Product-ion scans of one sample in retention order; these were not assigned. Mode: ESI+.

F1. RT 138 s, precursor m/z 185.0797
86.100 : 127, 99.044 : 107, 110.027 : 97, 111.083 : 102, 120.047 : 180, 121.101 : 136, 123.070 : 112, 126.069 : 141, 129.103 : 229, 139.035 : 390, 139.110 : 151, 141.092 : 112, 141.128 : 132, 151.071 : 117, 153.052 : 721, 154.060 : 297, 155.072 : 97, 169.052 : 88, 169.086 : 112, 170.055 : 146, 178.968 : 112, 185.080 : 999

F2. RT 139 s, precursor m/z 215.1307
93.073 : 128, 105.032 : 90, 105.077 : 143, 119.082 : 124, 136.088 : 100, 137.028 : 52, 154.128 : 114, 155.105 : 276, 157.127 : 147, 163.073 : 114, 169.130 : 157, 173.051 : 48, 179.079 : 138, 179.107 : 224, 195.046 : 166, 196.110 : 181, 196.945 : 100, 197.121 : 152, 215.130 : 999

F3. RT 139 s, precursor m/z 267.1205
123.075 : 411, 129.069 : 372, 139.073 : 294, 147.117 : 216, 163.081 : 490, 167.114 : 725, 183.071 : 725, 186.106 : 411, 189.121 : 529, 196.063 : 706, 203.025 : 490, 207.093 : 647, 208.067 : 647, 221.120 : 294, 224.127 : 744, 227.056 : 470, 233.115 : 372, 234.086 : 627, 241.069 : 608, 248.133 : 529, 249.128 : 999, 250.145 : 451

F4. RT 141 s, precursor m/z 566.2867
129.101 : 229, 158.104 : 259, 247.102 : 229, 251.124 : 999, 253.092 : 252, 281.092 : 274, 295.170 : 237, 309.130 : 252, 311.115 : 281, 323.143 : 385, 337.106 : 340, 339.084 : 229, 346.061 : 229, 356.155 : 266, 396.999 : 244, 445.668 : 303, 450.698 : 252, 493.684 : 229, 546.114 : 237, 563.332 : 237, 564.273 : 266, 564.519 : 333

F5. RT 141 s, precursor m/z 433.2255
87.035 : 175, 116.070 : 160, 157.064 : 170, 175.070 : 345, 185.057 : 155, 198.109 : 170, 203.093 : 180, 231.169 : 470, 247.112 : 200, 251.120 : 160, 256.126 : 160, 284.124 : 999, 285.127 : 225, 298.174 : 165, 302.135 : 934, 306.140 : 165, 313.099 : 190, 331.665 : 165, 363.149 : 190, 388.981 : 160, 429.179 : 160, 433.228 : 509

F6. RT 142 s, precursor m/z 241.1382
84.042 : 114, 97.063 : 168, 97.100 : 123, 112.040 : 123, 113.050 : 114, 124.082 : 168, 132.109 : 100, 140.134 : 114, 141.085 : 132, 145.051 : 132, 177.087 : 168, 181.125 : 100, 187.080 : 104, 196.009 : 114, 197.146 : 118, 205.075 : 118, 205.124 : 173, 211.134 : 154, 212.061 : 191, 223.046 : 100, 223.129 : 118, 241.140 : 999

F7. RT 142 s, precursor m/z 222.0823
95.089 : 761, 109.064 : 999, 116.992 : 666, 131.086 : 500, 152.073 : 642, 156.130 : 500, 158.997 : 619, 159.976 : 809, 161.098 : 619, 164.046 : 262, 167.106 : 928, 177.024 : 642, 178.088 : 595, 178.120 : 833, 182.952 : 547, 189.057 : 904, 189.131 : 595, 190.132 : 595, 192.074 : 880, 208.070 : 547, 210.108 : 380, 213.086 : 642

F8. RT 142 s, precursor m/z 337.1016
114.068 : 681, 129.101 : 454, 134.993 : 704, 163.078 : 568, 164.010 : 636, 178.093 : 636, 195.015 : 590, 199.057 : 454, 214.018 : 613, 217.161 : 545, 221.114 : 500, 223.109 : 477, 229.082 : 999, 234.101 : 431, 273.092 : 681, 279.079 : 545, 289.040 : 658, 291.150 : 636, 319.111 : 522, 319.157 : 545, 323.154 : 477, 335.149 : 590

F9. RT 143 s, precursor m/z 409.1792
83.913 : 122, 86.092 : 156, 123.099 : 122, 155.074 : 126, 163.040 : 148, 179.067 : 110, 189.085 : 114, 197.117 : 152, 222.036 : 156, 225.061 : 148, 247.052 : 118, 251.123 : 122, 278.161 : 135, 314.086 : 110, 324.104 : 118, 326.686 : 122, 327.230 : 135, 338.068 : 160, 373.113 : 110, 374.168 : 173, 403.249 : 152, 409.183 : 999

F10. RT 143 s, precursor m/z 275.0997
131.077 : 49, 156.084 : 117, 157.083 : 81, 159.091 : 705, 160.095 : 106, 160.132 : 51, 162.041 : 53, 168.077 : 170, 184.076 : 567, 185.074 : 71, 188.076 : 50, 196.071 : 70, 202.085 : 999, 203.091 : 120, 222.084 : 53, 228.120 : 51, 230.098 : 70, 231.116 : 180, 232.120 : 66, 240.065 : 100, 258.078 : 59, 275.101 : 509

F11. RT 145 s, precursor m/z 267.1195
107.087 : 150, 122.060 : 236, 134.092 : 207, 149.094 : 186, 152.981 : 193, 153.128 : 221, 165.124 : 157, 177.058 : 250, 183.101 : 264, 187.066 : 171, 189.104 : 171, 198.044 : 207, 209.050 : 221, 219.028 : 121, 221.073 : 143, 225.040 : 264, 233.118 : 136, 249.078 : 221, 251.065 : 171, 255.913 : 128, 263.888 : 136, 267.121 : 999

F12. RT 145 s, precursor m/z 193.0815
91.057 : 224, 133.059 : 258, 139.115 : 224, 140.967 : 172, 153.092 : 198, 160.041 : 310, 161.078 : 52, 172.103 : 241, 173.071 : 301, 174.987 : 172, 176.973 : 198, 184.050 : 258, 193.081 : 999

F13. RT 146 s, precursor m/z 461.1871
120.088 : 136, 123.039 : 136, 159.092 : 234, 183.920 : 143, 184.074 : 260, 186.077 : 140, 188.070 : 166, 202.086 : 663, 202.121 : 124, 203.090 : 211, 204.096 : 128, 208.036 : 136, 240.063 : 162, 240.096 : 132, 257.135 : 132, 275.064 : 147, 275.102 : 999, 276.107 : 449, 304.112 : 147, 401.113 : 128, 443.234 : 140, 459.223 : 143

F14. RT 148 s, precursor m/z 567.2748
120.078 : 220, 155.069 : 246, 181.048 : 999, 185.067 : 246, 257.165 : 233, 283.113 : 326, 283.151 : 506, 307.116 : 366, 309.129 : 353, 325.168 : 266, 334.115 : 280, 343.102 : 286, 369.184 : 273, 381.108 : 220, 386.203 : 280, 387.154 : 253, 419.507 : 246, 441.219 : 226, 459.177 : 246, 508.723 : 220, 521.282 : 226, 528.280 : 246

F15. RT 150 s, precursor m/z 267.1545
95.050 : 125, 138.128 : 129, 151.092 : 87, 163.114 : 98, 179.054 : 110, 181.082 : 95, 187.096 : 110, 189.123 : 102, 191.107 : 136, 194.093 : 102, 195.010 : 87, 209.117 : 95, 209.151 : 87, 222.128 : 155, 223.022 : 114, 225.109 : 87, 233.030 : 110, 237.106 : 125, 249.111 : 197, 250.116 : 136, 259.035 : 102, 267.154 : 999

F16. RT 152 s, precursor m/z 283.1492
95.052 : 117, 100.050 : 88, 143.096 : 74, 146.051 : 79, 177.008 : 127, 177.106 : 86, 197.066 : 81, 197.160 : 79, 199.114 : 81, 201.128 : 88, 223.139 : 103, 227.074 : 129, 237.029 : 110, 247.135 : 134, 251.087 : 201, 260.103 : 93, 265.102 : 93, 265.146 : 370, 266.144 : 148, 272.093 : 76, 281.134 : 93, 283.152 : 999

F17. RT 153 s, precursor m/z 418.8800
86.096 : 330, 106.052 : 895, 123.114 : 426, 181.055 : 530, 197.078 : 478, 203.066 : 374, 216.130 : 460, 217.129 : 382, 221.075 : 348, 227.098 : 313, 253.096 : 400, 255.104 : 348, 268.082 : 999, 334.413 : 374, 354.165 : 348, 383.214 : 339, 383.873 : 495, 388.181 : 330, 404.134 : 417, 413.218 : 365, 416.231 : 513, 417.227 : 400

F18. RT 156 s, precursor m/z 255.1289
83.021 : 93, 96.090 : 76, 98.062 : 124, 122.109 : 83, 127.079 : 97, 137.060 : 138, 141.055 : 90, 169.122 : 69, 171.013 : 86, 188.095 : 138, 194.901 : 149, 195.057 : 80, 195.098 : 999, 198.081 : 76, 202.115 : 118, 219.028 : 90, 227.127 : 80, 231.040 : 73, 237.109 : 73, 237.152 : 104, 237.947 : 76, 245.062 : 107

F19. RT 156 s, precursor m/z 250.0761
91.057 : 337, 99.042 : 347, 105.030 : 305, 107.052 : 379, 131.086 : 347, 171.047 : 315, 173.063 : 337, 177.002 : 315, 190.022 : 358, 190.102 : 358, 191.105 : 999, 210.033 : 421, 210.082 : 337, 211.108 : 442, 228.065 : 368, 229.116 : 358, 231.010 : 315, 232.046 : 400, 233.075 : 326, 233.115 : 368, 247.091 : 410, 250.080 : 799

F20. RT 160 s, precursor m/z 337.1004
113.058 : 131, 123.081 : 122, 130.053 : 127, 178.069 : 127, 181.112 : 158, 204.107 : 127, 209.056 : 154, 211.062 : 131, 211.091 : 136, 213.116 : 131, 225.049 : 136, 236.046 : 127, 241.094 : 122, 246.132 : 118, 247.064 : 127, 252.101 : 122, 277.147 : 176, 279.132 : 145, 307.127 : 118, 313.208 : 140, 321.135 : 154, 337.105 : 999

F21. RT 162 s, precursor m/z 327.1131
121.077 : 93, 147.071 : 91, 170.043 : 120, 175.039 : 146, 183.141 : 88, 189.060 : 96, 191.062 : 93, 195.063 : 137, 197.073 : 91, 203.070 : 91, 219.018 : 88, 237.155 : 88, 241.075 : 93, 242.109 : 114, 244.100 : 105, 253.054 : 108, 267.084 : 999, 267.170 : 120, 268.085 : 286, 273.060 : 96, 273.122 : 91, 325.187 : 99

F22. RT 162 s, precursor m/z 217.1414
95.084 : 268, 101.034 : 252, 111.047 : 244, 113.058 : 219, 123.117 : 300, 130.039 : 211, 131.084 : 211, 131.110 : 333, 139.114 : 252, 154.071 : 292, 155.106 : 244, 158.922 : 171, 159.083 : 219, 172.062 : 179, 173.084 : 349, 173.137 : 235, 191.022 : 260, 196.085 : 195, 199.094 : 162, 201.117 : 162, 205.087 : 203, 217.139 : 999

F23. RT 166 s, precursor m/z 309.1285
102.090 : 67, 117.087 : 72, 161.023 : 63, 170.023 : 79, 176.971 : 65, 181.051 : 180, 181.086 : 67, 182.037 : 72, 183.049 : 85, 189.093 : 70, 193.143 : 83, 200.031 : 79, 251.128 : 171, 258.075 : 83, 265.102 : 79, 275.157 : 67, 281.012 : 65, 288.063 : 74, 299.142 : 72, 303.199 : 65, 307.012 : 65, 309.130 : 999

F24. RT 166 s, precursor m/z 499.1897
106.055 : 201, 151.017 : 201, 151.037 : 336, 169.049 : 251, 201.124 : 216, 213.017 : 221, 219.067 : 166, 244.084 : 186, 253.137 : 166, 265.143 : 181, 266.133 : 206, 279.711 : 181, 281.139 : 296, 282.730 : 221, 291.731 : 256, 293.141 : 171, 309.063 : 171, 315.104 : 186, 317.186 : 176, 337.138 : 206, 452.196 : 206, 499.194 : 999

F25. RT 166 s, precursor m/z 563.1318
158.039 : 216, 164.095 : 210, 189.089 : 228, 207.034 : 216, 249.104 : 247, 265.073 : 240, 265.107 : 265, 279.272 : 204, 281.138 : 253, 296.081 : 210, 307.147 : 364, 321.071 : 210, 321.135 : 432, 322.141 : 345, 323.146 : 240, 365.086 : 228, 368.206 : 216, 466.154 : 216, 541.544 : 271, 554.570 : 247, 557.293 : 228, 563.139 : 999

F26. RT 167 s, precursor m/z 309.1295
122.096 : 71, 123.081 : 82, 138.065 : 87, 152.081 : 101, 156.085 : 147, 161.065 : 84, 179.064 : 73, 200.857 : 101, 204.962 : 79, 206.124 : 95, 211.089 : 76, 219.099 : 79, 221.031 : 98, 267.152 : 84, 268.097 : 71, 274.144 : 101, 276.159 : 90, 292.044 : 73, 307.074 : 112, 307.150 : 131, 307.210 : 82, 309.132 : 999

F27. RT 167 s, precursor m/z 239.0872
99.046 : 130, 105.030 : 109, 107.052 : 105, 107.077 : 96, 119.050 : 96, 120.082 : 999, 121.084 : 188, 125.095 : 188, 130.999 : 105, 131.047 : 109, 146.099 : 109, 163.119 : 134, 166.086 : 334, 174.111 : 146, 192.102 : 832, 192.142 : 159, 193.049 : 146, 193.105 : 222, 203.107 : 130, 215.036 : 163, 220.100 : 113, 239.091 : 669

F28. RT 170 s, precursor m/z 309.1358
113.103 : 95, 116.064 : 95, 116.967 : 101, 133.082 : 101, 139.049 : 170, 141.057 : 98, 151.076 : 95, 157.100 : 95, 161.101 : 91, 169.087 : 111, 195.116 : 98, 229.204 : 111, 231.153 : 118, 233.154 : 95, 246.114 : 104, 246.142 : 108, 257.151 : 101, 271.122 : 134, 281.112 : 114, 287.124 : 91, 291.045 : 95, 309.133 : 999

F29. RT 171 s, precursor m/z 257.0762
84.039 : 717, 95.085 : 586, 158.097 : 652, 168.065 : 521, 173.132 : 847, 177.125 : 543, 180.009 : 717, 189.041 : 695, 197.116 : 565, 198.121 : 738, 199.058 : 565, 207.043 : 695, 210.022 : 630, 215.071 : 738, 220.056 : 521, 231.050 : 630, 239.124 : 999, 241.107 : 521, 241.150 : 500, 245.047 : 543, 249.053 : 521, 249.085 : 586

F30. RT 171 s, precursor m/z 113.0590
112.902 : 30, 112.988 : 38, 113.060 : 999, 113.084 : 52, 113.122 : 23

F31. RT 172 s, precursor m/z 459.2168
113.060 : 51, 163.079 : 51, 170.077 : 51, 181.048 : 134, 194.135 : 61, 201.140 : 55, 240.785 : 57, 241.104 : 999, 242.111 : 191, 249.041 : 51, 250.123 : 57, 274.081 : 51, 275.076 : 52, 284.139 : 51, 296.119 : 55, 337.174 : 58, 350.160 : 60, 369.121 : 57, 412.149 : 57, 434.112 : 51, 443.217 : 52, 459.218 : 55

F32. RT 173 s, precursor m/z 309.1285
93.071 : 64, 151.039 : 61, 159.115 : 66, 161.060 : 77, 169.047 : 77, 169.174 : 70, 181.050 : 86, 184.104 : 88, 185.130 : 61, 192.087 : 64, 204.033 : 70, 217.023 : 66, 219.091 : 77, 223.087 : 64, 240.000 : 86, 251.185 : 77, 270.057 : 64, 271.187 : 70, 286.065 : 90, 294.083 : 72, 307.105 : 72, 309.131 : 999

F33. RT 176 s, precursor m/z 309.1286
103.044 : 96, 116.072 : 57, 141.090 : 147, 151.073 : 57, 151.109 : 98, 155.107 : 65, 165.091 : 57, 179.163 : 65, 181.052 : 124, 189.132 : 69, 193.121 : 55, 195.105 : 55, 208.105 : 55, 209.157 : 63, 267.107 : 67, 276.116 : 67, 289.132 : 63, 291.150 : 63, 302.669 : 61, 307.148 : 65, 307.172 : 122, 309.131 : 999

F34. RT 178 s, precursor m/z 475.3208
159.075 : 166, 231.064 : 156, 233.081 : 151, 249.131 : 156, 264.186 : 166, 267.157 : 999, 269.161 : 156, 283.112 : 151, 285.123 : 200, 309.169 : 151, 350.148 : 175, 357.174 : 200, 401.121 : 234, 405.156 : 175, 415.791 : 273, 417.136 : 180, 427.202 : 171, 447.116 : 166, 455.191 : 156, 459.194 : 156, 462.481 : 156, 475.324 : 492

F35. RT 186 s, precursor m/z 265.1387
115.042 : 39, 117.068 : 37, 117.124 : 44, 139.112 : 39, 144.058 : 31, 145.068 : 37, 173.060 : 108, 196.048 : 41, 197.123 : 39, 203.141 : 36, 205.085 : 92, 206.090 : 38, 209.118 : 56, 218.083 : 33, 219.105 : 36, 231.138 : 32, 233.075 : 39, 244.868 : 33, 247.099 : 40, 249.114 : 37, 249.146 : 55, 265.141 : 999

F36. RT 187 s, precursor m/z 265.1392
99.048 : 39, 105.071 : 52, 107.087 : 39, 109.102 : 41, 123.081 : 41, 129.053 : 48, 138.036 : 41, 141.088 : 49, 145.102 : 58, 160.124 : 46, 187.110 : 41, 191.122 : 45, 207.086 : 41, 207.139 : 45, 209.115 : 85, 209.143 : 44, 213.072 : 54, 224.056 : 51, 235.099 : 54, 244.028 : 41, 263.073 : 41, 265.140 : 999

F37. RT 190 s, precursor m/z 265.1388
107.048 : 102, 107.083 : 85, 109.067 : 82, 111.083 : 91, 121.101 : 102, 135.079 : 82, 145.066 : 102, 166.101 : 76, 175.142 : 91, 179.123 : 79, 187.150 : 91, 189.129 : 114, 195.080 : 85, 205.087 : 88, 205.124 : 82, 206.072 : 82, 207.175 : 93, 209.119 : 99, 227.077 : 93, 247.174 : 85, 249.148 : 269, 265.140 : 999

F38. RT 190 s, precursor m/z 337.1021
95.046 : 191, 135.081 : 184, 165.094 : 204, 175.071 : 191, 184.997 : 210, 202.098 : 197, 205.124 : 184, 207.097 : 210, 213.023 : 210, 222.102 : 217, 256.146 : 204, 263.167 : 184, 276.089 : 263, 288.106 : 197, 300.093 : 191, 317.207 : 283, 320.165 : 263, 321.166 : 270, 335.148 : 217, 335.184 : 565, 335.230 : 197, 337.105 : 999

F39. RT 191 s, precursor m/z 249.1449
119.085 : 208, 121.068 : 184, 153.057 : 214, 154.057 : 149, 156.997 : 131, 160.114 : 196, 162.129 : 190, 168.003 : 149, 175.055 : 137, 181.063 : 226, 185.046 : 256, 190.105 : 202, 204.099 : 274, 205.099 : 280, 207.048 : 166, 223.098 : 166, 227.086 : 137, 228.099 : 184, 231.094 : 166, 236.034 : 166, 247.096 : 178, 249.147 : 999

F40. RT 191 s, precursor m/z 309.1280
82.079 : 124, 95.089 : 120, 99.048 : 128, 100.084 : 149, 113.060 : 319, 114.066 : 124, 124.049 : 128, 159.080 : 153, 159.128 : 158, 171.117 : 178, 172.117 : 145, 260.010 : 124, 273.118 : 141, 273.150 : 249, 274.124 : 145, 279.082 : 120, 289.149 : 128, 290.104 : 145, 291.135 : 999, 292.140 : 145, 306.830 : 120, 307.149 : 717

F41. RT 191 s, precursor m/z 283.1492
85.068 : 165, 105.030 : 143, 109.062 : 125, 121.057 : 110, 147.102 : 99, 156.103 : 121, 159.083 : 121, 164.110 : 103, 188.120 : 125, 199.100 : 118, 199.134 : 103, 203.067 : 129, 205.116 : 121, 215.109 : 114, 219.147 : 110, 220.141 : 158, 226.099 : 140, 261.039 : 103, 266.083 : 110, 267.126 : 173, 267.191 : 114, 283.149 : 999

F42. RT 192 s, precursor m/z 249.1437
99.086 : 146, 111.041 : 180, 115.111 : 160, 139.056 : 270, 151.073 : 215, 152.063 : 194, 174.079 : 229, 184.099 : 222, 187.148 : 173, 190.116 : 187, 192.079 : 173, 195.038 : 222, 204.105 : 187, 205.045 : 160, 215.145 : 146, 225.047 : 160, 226.037 : 208, 228.104 : 222, 231.137 : 166, 233.027 : 160, 233.118 : 166, 249.146 : 999

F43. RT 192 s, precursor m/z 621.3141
321.166 : 245, 323.164 : 362, 323.189 : 257, 335.184 : 478, 337.099 : 288, 337.196 : 325, 353.192 : 257, 356.230 : 294, 381.166 : 251, 427.301 : 282, 483.074 : 227, 542.207 : 227, 548.910 : 239, 560.924 : 233, 565.111 : 251, 573.726 : 233, 579.091 : 405, 601.104 : 245, 617.747 : 270, 618.622 : 239, 619.054 : 306, 621.320 : 999

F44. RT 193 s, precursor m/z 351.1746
98.076 : 120, 118.087 : 131, 133.998 : 143, 181.050 : 116, 183.041 : 143, 183.103 : 116, 210.126 : 124, 217.120 : 116, 218.201 : 135, 248.064 : 116, 256.127 : 128, 258.084 : 229, 265.077 : 240, 267.089 : 237, 269.142 : 116, 277.182 : 139, 290.175 : 128, 293.131 : 120, 332.224 : 146, 343.713 : 154, 349.160 : 210, 351.178 : 999

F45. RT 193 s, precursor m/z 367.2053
97.065 : 202, 125.093 : 191, 130.062 : 167, 149.055 : 202, 192.137 : 219, 219.023 : 185, 228.137 : 167, 252.120 : 208, 259.118 : 162, 283.022 : 214, 295.153 : 179, 301.198 : 162, 304.167 : 185, 307.155 : 196, 315.192 : 214, 320.215 : 185, 328.103 : 219, 349.165 : 173, 349.198 : 167, 365.156 : 318, 365.196 : 404, 367.208 : 999

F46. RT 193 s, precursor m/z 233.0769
125.062 : 508, 125.100 : 508, 129.019 : 423, 173.048 : 626, 178.053 : 372, 180.068 : 440, 183.092 : 356, 187.148 : 491, 188.043 : 372, 189.059 : 559, 192.902 : 203, 193.052 : 440, 215.021 : 525, 216.059 : 356, 216.132 : 661, 217.108 : 491, 219.032 : 474, 219.932 : 609, 233.079 : 999

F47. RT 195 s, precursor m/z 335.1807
94.061 : 204, 97.066 : 172, 138.097 : 204, 145.081 : 216, 153.057 : 197, 177.090 : 191, 191.084 : 197, 217.047 : 210, 229.155 : 146, 247.061 : 153, 252.130 : 185, 262.153 : 172, 276.162 : 146, 279.126 : 159, 281.112 : 210, 284.135 : 185, 301.126 : 223, 309.095 : 197, 317.158 : 210, 329.096 : 153, 333.166 : 216, 335.185 : 999

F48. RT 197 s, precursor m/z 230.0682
100.972 : 98, 105.034 : 784, 106.035 : 109, 106.053 : 113, 120.998 : 130, 134.109 : 98, 145.021 : 116, 146.010 : 127, 149.058 : 352, 150.062 : 373, 160.992 : 264, 167.071 : 109, 168.145 : 120, 179.001 : 218, 181.096 : 109, 197.012 : 531, 207.052 : 222, 212.097 : 211, 213.103 : 197, 215.021 : 668, 216.026 : 218, 230.071 : 999

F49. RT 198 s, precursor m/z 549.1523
171.084 : 147, 177.042 : 147, 197.085 : 170, 208.110 : 147, 230.076 : 152, 233.079 : 375, 241.085 : 161, 265.154 : 152, 269.080 : 152, 285.119 : 161, 313.187 : 147, 337.039 : 161, 337.106 : 611, 337.153 : 210, 337.195 : 299, 338.107 : 210, 339.182 : 232, 340.192 : 170, 343.101 : 201, 464.260 : 147, 488.953 : 152, 549.155 : 999

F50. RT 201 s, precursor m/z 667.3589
131.052 : 104, 240.072 : 116, 253.089 : 148, 263.100 : 116, 299.163 : 107, 328.151 : 110, 335.183 : 119, 342.172 : 104, 352.688 : 104, 367.210 : 163, 368.165 : 107, 375.102 : 104, 429.193 : 119, 436.252 : 113, 561.104 : 107, 572.674 : 110, 582.331 : 145, 592.845 : 122, 652.612 : 113, 653.121 : 126, 664.345 : 122, 667.363 : 999

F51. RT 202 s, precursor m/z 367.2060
95.080 : 53, 115.117 : 40, 195.104 : 37, 215.168 : 39, 241.100 : 48, 251.125 : 402, 259.132 : 45, 263.167 : 39, 275.120 : 57, 291.162 : 60, 293.135 : 45, 303.186 : 64, 309.165 : 169, 325.185 : 41, 337.056 : 40, 349.204 : 104, 350.153 : 41, 353.114 : 39, 365.023 : 42, 365.147 : 54, 365.195 : 205, 367.209 : 999

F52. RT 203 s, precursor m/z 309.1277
95.083 : 75, 109.044 : 69, 116.064 : 59, 127.075 : 61, 143.104 : 111, 149.121 : 75, 162.056 : 73, 163.117 : 59, 169.089 : 73, 179.065 : 79, 183.103 : 57, 189.126 : 57, 195.035 : 69, 228.062 : 57, 233.149 : 75, 241.094 : 63, 247.096 : 57, 264.212 : 81, 280.825 : 63, 307.150 : 93, 307.193 : 65, 309.131 : 999

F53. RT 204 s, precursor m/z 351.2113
133.086 : 80, 139.073 : 111, 161.129 : 98, 173.103 : 87, 181.176 : 74, 195.207 : 98, 205.124 : 77, 211.025 : 74, 235.097 : 122, 245.077 : 77, 273.053 : 82, 277.096 : 77, 287.161 : 85, 293.129 : 106, 308.217 : 77, 333.200 : 90, 333.984 : 111, 334.228 : 77, 340.115 : 98, 345.169 : 80, 349.202 : 82, 351.215 : 999

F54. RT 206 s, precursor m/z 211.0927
89.050 : 244, 100.084 : 229, 105.038 : 237, 106.035 : 259, 123.081 : 141, 123.097 : 67, 135.053 : 229, 147.042 : 274, 149.060 : 718, 149.092 : 222, 149.119 : 89, 150.065 : 444, 150.096 : 274, 153.092 : 192, 167.097 : 185, 170.118 : 229, 177.164 : 148, 195.099 : 118, 200.068 : 229, 208.041 : 200, 209.094 : 155, 211.093 : 999

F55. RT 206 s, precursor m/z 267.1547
99.040 : 185, 117.089 : 200, 127.030 : 185, 137.063 : 259, 145.063 : 163, 161.096 : 170, 163.112 : 192, 165.083 : 252, 179.107 : 200, 181.037 : 178, 182.088 : 185, 188.106 : 170, 189.088 : 170, 203.100 : 207, 207.080 : 200, 238.085 : 200, 249.071 : 178, 249.124 : 229, 251.071 : 192, 251.147 : 163, 265.070 : 237, 267.152 : 999

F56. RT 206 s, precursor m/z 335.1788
105.055 : 173, 109.066 : 187, 137.058 : 137, 161.129 : 137, 163.071 : 132, 167.119 : 146, 210.088 : 150, 211.039 : 141, 217.076 : 146, 232.055 : 164, 238.045 : 137, 263.096 : 146, 279.072 : 132, 293.134 : 132, 303.123 : 137, 317.101 : 132, 331.133 : 132, 333.060 : 192, 333.135 : 178, 333.148 : 137, 333.177 : 201, 335.184 : 999

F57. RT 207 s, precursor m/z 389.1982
89.065 : 639, 133.084 : 739, 133.103 : 759, 141.093 : 719, 145.102 : 999, 165.053 : 979, 177.056 : 759, 199.032 : 599, 215.068 : 659, 233.070 : 699, 233.124 : 699, 239.076 : 639, 253.146 : 699, 259.134 : 719, 260.129 : 659, 275.061 : 619, 279.042 : 639, 294.081 : 659, 312.166 : 619, 373.164 : 619, 378.120 : 639, 387.193 : 859

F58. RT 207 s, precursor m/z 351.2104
138.060 : 105, 143.106 : 101, 153.067 : 105, 162.101 : 152, 163.076 : 95, 179.075 : 108, 189.126 : 118, 207.100 : 91, 217.123 : 98, 235.099 : 101, 263.167 : 125, 273.185 : 108, 275.162 : 108, 299.114 : 91, 305.158 : 95, 306.154 : 165, 333.143 : 196, 333.203 : 115, 334.119 : 145, 349.163 : 105, 349.202 : 101, 351.213 : 999

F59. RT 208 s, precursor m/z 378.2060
133.089 : 702, 141.088 : 680, 144.087 : 723, 159.073 : 766, 192.104 : 617, 202.121 : 723, 203.062 : 659, 259.080 : 638, 262.134 : 766, 267.162 : 680, 290.165 : 659, 293.121 : 680, 296.190 : 638, 300.093 : 702, 315.125 : 680, 324.689 : 829, 327.191 : 766, 329.107 : 702, 336.211 : 999, 347.678 : 638, 351.110 : 723, 362.212 : 680

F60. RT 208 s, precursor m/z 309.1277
99.056 : 67, 105.035 : 61, 109.069 : 61, 110.063 : 65, 119.091 : 78, 133.100 : 74, 144.982 : 61, 152.140 : 61, 155.124 : 61, 156.012 : 163, 170.059 : 69, 185.081 : 67, 189.119 : 65, 195.096 : 117, 198.996 : 74, 202.118 : 76, 251.075 : 69, 251.122 : 72, 273.182 : 65, 299.111 : 85, 307.153 : 69, 309.132 : 999

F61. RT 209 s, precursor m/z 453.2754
95.050 : 500, 95.124 : 483, 131.068 : 564, 133.073 : 483, 164.080 : 725, 189.162 : 483, 203.107 : 483, 223.130 : 548, 225.083 : 516, 231.107 : 645, 233.122 : 500, 249.147 : 612, 255.143 : 532, 274.061 : 628, 281.042 : 483, 293.162 : 612, 316.233 : 580, 335.135 : 516, 370.672 : 516, 406.134 : 645, 451.235 : 822, 451.259 : 999

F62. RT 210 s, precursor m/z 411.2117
101.055 : 167, 125.091 : 188, 134.092 : 213, 163.109 : 177, 173.161 : 213, 207.071 : 172, 238.141 : 183, 239.147 : 172, 251.059 : 193, 259.093 : 177, 280.291 : 172, 290.091 : 218, 306.160 : 198, 325.683 : 249, 383.144 : 223, 393.219 : 254, 394.262 : 188, 408.710 : 203, 409.181 : 177, 409.220 : 330, 409.271 : 208, 411.218 : 999

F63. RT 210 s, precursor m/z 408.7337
89.059 : 245, 125.062 : 251, 164.115 : 230, 177.116 : 342, 191.103 : 419, 208.129 : 230, 214.126 : 230, 218.104 : 245, 237.109 : 293, 239.151 : 251, 249.143 : 286, 251.126 : 398, 260.107 : 238, 261.125 : 230, 287.154 : 335, 293.134 : 405, 314.182 : 272, 321.121 : 300, 325.680 : 280, 345.213 : 259, 348.224 : 238, 407.202 : 999

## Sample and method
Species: Homo sapiens
Mass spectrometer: maXis
Clinical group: healthy
Material: skin swab, lower back
Method: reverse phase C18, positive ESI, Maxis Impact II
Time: Week 4
Study: Lululemon clothes study
Tags: clothes, beauty
